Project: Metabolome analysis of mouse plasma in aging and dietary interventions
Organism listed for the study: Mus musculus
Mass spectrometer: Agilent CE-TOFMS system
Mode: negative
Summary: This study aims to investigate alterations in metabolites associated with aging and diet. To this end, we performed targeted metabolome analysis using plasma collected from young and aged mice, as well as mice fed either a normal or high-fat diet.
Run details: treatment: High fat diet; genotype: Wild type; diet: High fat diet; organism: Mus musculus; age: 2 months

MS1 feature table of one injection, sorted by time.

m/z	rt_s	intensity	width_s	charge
58.740	1197	4.1e3	8	-
121.143	1197	2.7e3	5	-
61.728	1197	1.5e3	5	-
250.091	1199	1.6e3	20	-
117.953	1199	1.6e3	5	-
60.940	1199	2.5e3	6	-
94.017	1200	4.6e3	19	-
121.367	1200	2.0e3	7	-
124.035	1200	1.8e3	13	-
150.047	1200	1.6e3	25	-
120.984	1201	2.5e3	6	-
92.615	1201	1.6e3	14	-
60.265	1202	5.7e3	5	-
61.527	1202	1.8e3	8	-
60.935	1203	2.5e3	6	-
121.445	1203	1.8e3	4	-
89.024	1203	1.5e3	12	-
121.855	1203	1.3e3	5	-
60.704	1204	3.1e3	6	-
106.025	1204	1.8e3	6	-
121.637	1204	1.6e3	3	-
58.941	1205	4.8e3	8	-
60.799	1205	2.9e3	3	-
120.274	1205	5.3e3	4	-
60.613	1205	3.6e3	6	-
61.089	1205	3.0e3	11	-
344.977	1205	1.3e3	53	-
60.220	1206	6.0e3	5	-
118.286	1206	2.0e3	8	-
118.920	1207	1.7e3	5	-
120.676	1207	3.2e3	5	-
118.818	1207	1.6e3	5	-
123.989	1208	1.8e3	5	-
61.760	1208	1.5e3	6	-
58.820	1209	4.1e3	4	-
61.865	1209	1.4e3	3	-
60.202	1209	6.7e3	9	-
94.015	1209	4.3e3	5	-
118.173	1209	2.1e3	6	-
121.425	1209	1.9e3	3	-
682.021	1210	1.7e3	29	-
118.856	1210	1.6e3	6	-
58.851	1211	4.1e3	7	-
61.093	1211	3.3e3	6	-
61.290	1211	2.1e3	3	-
121.727	1211	1.5e3	8	-
89.026	1211	1.4e3	12	-
60.618	1211	3.5e3	6	-
118.337	1212	1.8e3	7	-
60.881	1213	2.6e3	5	-
120.190	1213	7.2e3	6	-
60.166	1213	6.9e3	19	-
118.235	1213	2.1e3	6	-
92.716	1214	1.3e3	5	-
61.117	1215	2.8e3	3	-
62.027	1215	2.4e3	3	-
118.825	1215	1.6e3	6	-
61.902	1215	1.5e3	10	-
119.994	1215	6.0e3	7	-
120.907	1215	2.5e3	5	-
121.765	1216	1.4e3	9	-
120.472	1217	4.3e3	6	-
60.781	1217	2.9e3	7	-
61.390	1217	2.0e3	6	-
121.559	1217	1.6e3	8	-
58.971	1217	4.4e3	9	-
120.855	1218	2.7e3	6	-
121.310	1218	2.3e3	7	-
106.021	1218	1.7e3	12	-
121.701	1218	1.4e3	4	-
121.617	1219	1.6e3	5	-
91.037	1219	1.8e3	6	-
61.435	1220	1.9e3	7	-
194.988	1221	2.3e3	19	-
121.688	1221	1.6e3	7	-
121.726	1221	1.6e3	5	-
94.017	1222	4.6e3	87	-
58.606	1223	3.5e3	3	-
121.508	1223	1.7e3	3	-
118.628	1223	1.7e3	9	-
120.721	1223	3.1e3	6	-
199.174	1223	2.9e3	8	-
62.030	1223	2.3e3	6	-
121.335	1223	2.1e3	5	-
94.991	1223	1.7e3	6	-
60.763	1224	3.1e3	5	-
60.826	1224	2.7e3	7	-
60.854	1224	2.7e3	7	-
120.664	1225	3.1e3	5	-
120.242	1226	5.6e3	6	-
60.166	1227	6.9e3	11	-
60.813	1227	2.8e3	6	-
144.991	1227	2.2e3	6	-
118.015	1227	1.8e3	7	-
123.993	1227	1.7e3	11	-
150.048	1227	1.5e3	25	-
92.666	1227	1.5e3	6	-
60.229	1228	5.9e3	6	-
58.933	1228	4.8e3	5	-
118.128	1228	1.8e3	5	-
682.020	1228	1.7e3	23	-
106.021	1228	1.7e3	17	-
66.002	1229	1.4e3	9	-
92.223	1229	4.8e3	10	-
121.342	1230	2.0e3	5	-
61.536	1230	1.7e3	5	-
60.695	1231	3.3e3	5	-
92.313	1231	3.2e3	5	-
144.995	1231	2.1e3	79	-
118.349	1231	1.9e3	5	-
61.714	1231	1.6e3	5	-
118.052	1232	1.8e3	7	-
121.958	1232	1.4e3	7	-
60.591	1233	3.4e3	6	-
118.882	1233	1.6e3	5	-
61.828	1233	1.5e3	10	-
89.026	1234	1.5e3	5	-
58.914	1235	4.1e3	5	-
61.094	1235	3.1e3	5	-
62.121	1235	1.4e3	4	-
124.035	1235	1.9e3	20	-
118.628	1236	1.7e3	5	-
60.432	1237	4.5e3	6	-
118.755	1237	1.7e3	10	-
62.066	1237	1.4e3	10	-
118.926	1237	1.8e3	6	-
61.737	1237	1.6e3	6	-
61.299	1238	2.2e3	6	-
60.184	1239	6.9e3	22	-
60.563	1239	3.7e3	7	-
60.835	1239	2.8e3	5	-
120.874	1239	2.6e3	7	-
60.464	1239	4.3e3	5	-
61.094	1240	3.0e3	7	-
94.991	1240	1.8e3	37	-
58.722	1241	4.2e3	7	-
92.638	1241	1.5e3	6	-
61.272	1242	2.2e3	5	-
118.679	1242	1.8e3	5	-
342.086	1243	2.1e3	19	-
60.831	1243	2.8e3	5	-
92.380	1243	2.8e3	4	-
121.278	1243	2.2e3	12	-
61.838	1243	1.4e3	5	-
60.319	1244	5.2e3	6	-
58.860	1245	4.1e3	8	-
106.021	1245	1.6e3	8	-
121.913	1245	1.4e3	12	-
119.988	1245	6.4e3	10	-
61.641	1245	1.5e3	8	-
60.283	1246	5.7e3	4	-
92.447	1246	2.6e3	6	-
194.989	1246	2.5e3	9	-
61.281	1246	2.2e3	5	-
307.118	1247	4.5e3	21	-
92.223	1249	4.5e3	4	-
61.140	1249	2.6e3	5	-
123.989	1249	1.7e3	20	-
152.059	1249	1.8e3	228	-
118.603	1249	1.7e3	4	-
120.984	1250	2.4e3	5	-
60.500	1251	3.9e3	6	-
118.160	1251	2.2e3	5	-
106.025	1251	1.8e3	7	-
117.934	1251	1.3e3	6	-
61.090	1252	3.1e3	7	-
62.031	1252	2.8e3	8	-
60.519	1253	4.0e3	6	-
61.545	1253	1.8e3	5	-
62.075	1253	1.4e3	5	-
194.984	1254	2.3e3	10	-
118.457	1254	1.8e3	5	-
60.464	1255	4.1e3	3	-
118.881	1255	1.6e3	5	-
62.112	1255	1.3e3	7	-
60.166	1255	7.1e3	12	-
92.291	1255	3.7e3	7	-
92.313	1255	3.6e3	9	-
92.587	1255	1.9e3	4	-
77.023	1256	1.8e3	18	-
118.122	1257	1.9e3	4	-
118.844	1257	1.6e3	7	-
58.941	1257	4.6e3	4	-
92.514	1257	2.0e3	6	-
121.368	1257	1.9e3	3	-
92.638	1257	1.6e3	4	-
61.783	1257	1.5e3	7	-
120.881	1258	2.5e3	5	-
118.337	1258	1.9e3	5	-
120.173	1259	7.2e3	5	-
60.410	1259	4.5e3	9	-
62.028	1259	2.4e3	6	-
120.383	1259	4.6e3	7	-
58.775	1260	4.4e3	5	-
60.166	1261	6.9e3	13	-
120.491	1261	4.0e3	5	-
118.970	1261	1.6e3	5	-
66.000	1261	1.4e3	19	-
92.224	1261	4.3e3	5	-
117.928	1261	1.4e3	6	-
